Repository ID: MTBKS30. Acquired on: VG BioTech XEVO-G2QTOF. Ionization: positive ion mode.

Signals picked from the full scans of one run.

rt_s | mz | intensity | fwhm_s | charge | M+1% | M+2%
153 | 110.020 | 3.2e2 | 6 | - | - | -
153 | 182.984 | 2.8e2 | 7 | - | - | -
153 | 186.959 | 1.9e2 | 5 | - | - | -
153 | 137.060 | 1.6e2 | 2 | - | - | -
153 | 209.151 | 1.9e2 | 2 | - | - | -
153 | 154.992 | 1.2e2 | 4 | - | - | -
153 | 308.091 | 1.2e2 | 2 | - | - | -
154 | 139.041 | 2.0e2 | 2 | - | - | -
154 | 158.000 | 1.9e2 | 4 | - | - | -
154 | 281.091 | 1.5e2 | 2 | - | - | -
154 | 954.355 | 1.4e2 | 2 | - | - | -
154 | 212.067 | 2.0e2 | 2 | - | - | -
154 | 646.233 | 1.4e2 | 2 | - | - | -
154 | 115.072 | 1.1e2 | 1 | - | - | -
154 | 213.074 | 2.7e2 | 3 | - | - | -
154 | 413.084 | 2.3e2 | 3 | - | - | -
154 | 337.106 | 1.8e2 | 2 | - | - | -
154 | 171.992 | 1.7e2 | 4 | - | - | -
155 | 281.103 | 1.9e2 | 2 | - | - | -
155 | 308.096 | 1.6e2 | 1 | - | - | -
155 | 178.119 | 1.3e2 | 1 | - | - | -
155 | 646.261 | 1.3e2 | 1 | - | - | -
155 | 195.060 | 2.3e2 | 1 | - | - | -
155 | 135.101 | 2.2e2 | 3 | - | - | -
156 | 168.060 | 2.0e2 | 1 | - | - | -
156 | 336.113 | 1.4e2 | 3 | - | - | -
156 | 146.118 | 2.5e2 | 3 | - | - | -
156 | 89.505 | 1.2e2 | 4 | - | - | -
156 | 984.351 | 3.5e2 | 3 | - | - | -
156 | 168.065 | 3.5e2 | 3 | - | - | -
156 | 605.237 | 1.7e2 | 2 | - | - | -
156 | 207.046 | 1.1e2 | 1 | - | - | -
156 | 177.055 | 3.2e2 | 5 | - | - | -
156 | 141.958 | 2.5e2 | 4 | - | - | -
156 | 792.291 | 2.3e2 | 3 | - | - | -
156 | 158.117 | 1.3e2 | 1 | - | - | -
156 | 127.074 | 1.2e2 | 7 | - | - | -
156 | 153.052 | 3.1e2 | 1 | - | - | -
156 | 207.065 | 1.4e2 | 4 | - | - | -
156 | 646.246 | 1.4e2 | 1 | - | - | -
